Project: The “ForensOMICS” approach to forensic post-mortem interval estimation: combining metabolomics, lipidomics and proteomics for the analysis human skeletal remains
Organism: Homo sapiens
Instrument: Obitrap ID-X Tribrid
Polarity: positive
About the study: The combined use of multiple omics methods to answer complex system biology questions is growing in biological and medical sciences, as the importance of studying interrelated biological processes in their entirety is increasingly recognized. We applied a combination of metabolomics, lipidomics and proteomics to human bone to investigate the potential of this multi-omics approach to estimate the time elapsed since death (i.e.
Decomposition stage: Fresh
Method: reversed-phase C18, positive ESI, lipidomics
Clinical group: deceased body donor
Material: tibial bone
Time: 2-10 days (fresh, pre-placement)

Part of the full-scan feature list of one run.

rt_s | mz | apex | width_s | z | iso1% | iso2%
115 | 617.887 | 1.0e6 | 6 | 1 | 13 | -
115 | 724.453 | 7.1e5 | 6 | - | - | -
115 | 768.480 | 5.3e5 | 7 | - | - | -
115 | 692.565 | 5.0e5 | 5 | 1 | 41 | -
115 | 1172.711 | 4.6e5 | 6 | 1 | 50 | -
115 | 634.425 | 4.5e5 | 13 | - | - | -
115 | 516.224 | 3.9e5 | 5 | - | - | -
116 | 612.415 | 5.4e5 | 6 | 2 | 56 | -
117 | 504.322 | 7.4e5 | 5 | - | - | -
117 | 534.357 | 5.2e5 | 7 | 2 | 57 | -
117 | 512.846 | 4.6e5 | 5 | - | - | -
117 | 706.581 | 4.6e5 | 7 | 1 | 45 | -
118 | 424.365 | 2.0e6 | 8 | 1 | 26 | -
118 | 496.423 | 1.5e6 | 7 | 1 | 27 | -
118 | 573.360 | 1.3e6 | 6 | 2 | 70 | -
118 | 595.373 | 1.1e6 | 6 | 2 | 96 | -
118 | 617.386 | 1.0e6 | 7 | 1 | 43 | -
118 | 364.343 | 9.9e5 | 7 | 1 | 28 | -
118 | 380.339 | 9.4e5 | 7 | 1 | 18 | -
118 | 636.400 | 8.0e5 | 6 | - | - | -
118 | 680.427 | 7.8e5 | 7 | 1 | 40 | -
118 | 590.400 | 7.7e5 | 11 | 2 | 65 | -
118 | 488.327 | 7.2e5 | 6 | - | - | -
118 | 533.385 | 6.8e5 | 7 | 1 | 50 | -
118 | 592.374 | 6.5e5 | 5 | 1 | 18 | -
118 | 363.312 | 5.9e5 | 9 | 1 | 23 | -
118 | 492.347 | 5.6e5 | 7 | 2 | 65 | -
118 | 429.320 | 4.9e5 | 6 | - | - | -
118 | 514.360 | 4.8e5 | 5 | 2 | 72 | -
118 | 489.359 | 4.8e5 | 6 | 1 | 29 | -
118 | 548.348 | 4.5e5 | 6 | - | - | -
118 | 460.295 | 4.3e5 | 5 | - | - | -
118 | 452.396 | 2.3e6 | 7 | 1 | 27 | -
118 | 408.370 | 2.1e6 | 7 | 1 | 24 | -
118 | 568.389 | 1.2e6 | 5 | 2 | 68 | -
118 | 538.352 | 1.1e6 | 10 | 1 | 26 | -
118 | 490.331 | 8.1e5 | 5 | 2 | 43 | -
118 | 557.446 | 8.0e5 | 9 | 1 | 19 | -
118 | 1084.659 | 7.7e5 | 5 | 1 | 80 | -
118 | 448.339 | 5.7e5 | 7 | 2 | 41 | -
